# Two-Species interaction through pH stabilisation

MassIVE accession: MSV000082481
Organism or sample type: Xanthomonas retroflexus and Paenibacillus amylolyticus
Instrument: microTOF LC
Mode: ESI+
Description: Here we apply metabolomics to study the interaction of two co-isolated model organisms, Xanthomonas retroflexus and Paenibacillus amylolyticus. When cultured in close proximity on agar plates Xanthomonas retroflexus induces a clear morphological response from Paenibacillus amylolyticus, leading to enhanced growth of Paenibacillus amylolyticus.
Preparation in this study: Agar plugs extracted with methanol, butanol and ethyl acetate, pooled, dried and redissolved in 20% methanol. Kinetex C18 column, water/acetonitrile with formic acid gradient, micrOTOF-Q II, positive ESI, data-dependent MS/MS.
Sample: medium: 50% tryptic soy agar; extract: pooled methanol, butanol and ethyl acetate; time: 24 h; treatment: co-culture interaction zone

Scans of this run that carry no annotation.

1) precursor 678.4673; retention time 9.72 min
mz,intensity
95.096,4
219.216,7
237.228,6
239.241,12
268.266,15
269.271,4
282.280,6
299.263,8
311.263,4
313.279,5
535.472,58
536.472,17
537.488,100
538.490,47
539.490,7

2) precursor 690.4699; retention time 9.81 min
mz,intensity
123.125,4
237.227,8
239.239,4
240.245,3
251.241,3
280.267,4
282.286,4
299.265,4
313.278,4
549.490,100
550.493,33
551.499,13

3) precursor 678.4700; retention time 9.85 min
mz,intensity
237.229,3
239.240,9
268.269,7
269.271,3
280.269,3
299.263,7
313.274,6
535.472,48
536.473,21
537.487,100
538.489,33
539.492,8

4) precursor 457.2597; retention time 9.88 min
mz,intensity
233.162,9
289.104,20
290.108,4
345.164,60
346.169,13
401.225,100
402.229,23
403.233,5

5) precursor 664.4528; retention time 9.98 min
mz,intensity
95.096,4
109.111,4
123.123,3
207.217,3
225.227,4
268.269,10
299.260,11
523.472,100
524.475,31
525.478,8

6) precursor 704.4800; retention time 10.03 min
mz,intensity
111.126,6
237.228,7
244.158,11
265.257,8
268.266,5
299.268,6
308.292,5
311.263,4
339.288,5
521.455,7
535.472,10
561.489,10
563.506,100
564.507,38
565.513,7

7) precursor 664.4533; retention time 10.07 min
mz,intensity
225.230,5
268.269,11
299.262,8
523.472,100
524.475,29
525.484,5

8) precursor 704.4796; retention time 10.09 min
mz,intensity
123.127,8
184.078,6
237.224,11
239.243,6
250.148,6
268.264,6
299.268,9
521.461,8
523.465,5
535.475,9
561.487,18
563.506,100
564.507,39
565.507,9

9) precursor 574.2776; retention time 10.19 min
mz,intensity
116.027,16
242.992,8
259.174,10
291.088,20
299.056,8
347.154,34
361.140,11
389.138,7
403.205,100
404.208,24
417.207,8
445.194,25
459.266,65
460.268,14
487.207,7
515.329,10
537.307,18
543.270,18

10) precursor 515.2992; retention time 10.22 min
mz,intensity
197.045,8
215.052,5
253.102,4
291.087,23
292.095,5
347.146,59
348.148,14
403.204,100
404.208,24
405.207,6
459.265,17
460.269,6
470.404,4
513.397,4

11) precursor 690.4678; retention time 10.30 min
mz,intensity
219.213,3
227.133,5
231.118,11
237.226,6
280.270,6
282.284,4
311.264,3
437.217,5
483.371,4
505.350,7
509.460,3
547.476,4
549.489,100
550.493,40
551.501,8

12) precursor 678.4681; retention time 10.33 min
mz,intensity
95.095,4
109.114,7
123.126,6
225.229,4
237.227,4
239.243,8
268.270,10
269.274,4
282.288,4
299.265,11
313.281,5
535.474,31
536.479,12
537.490,100
538.494,42
539.497,9
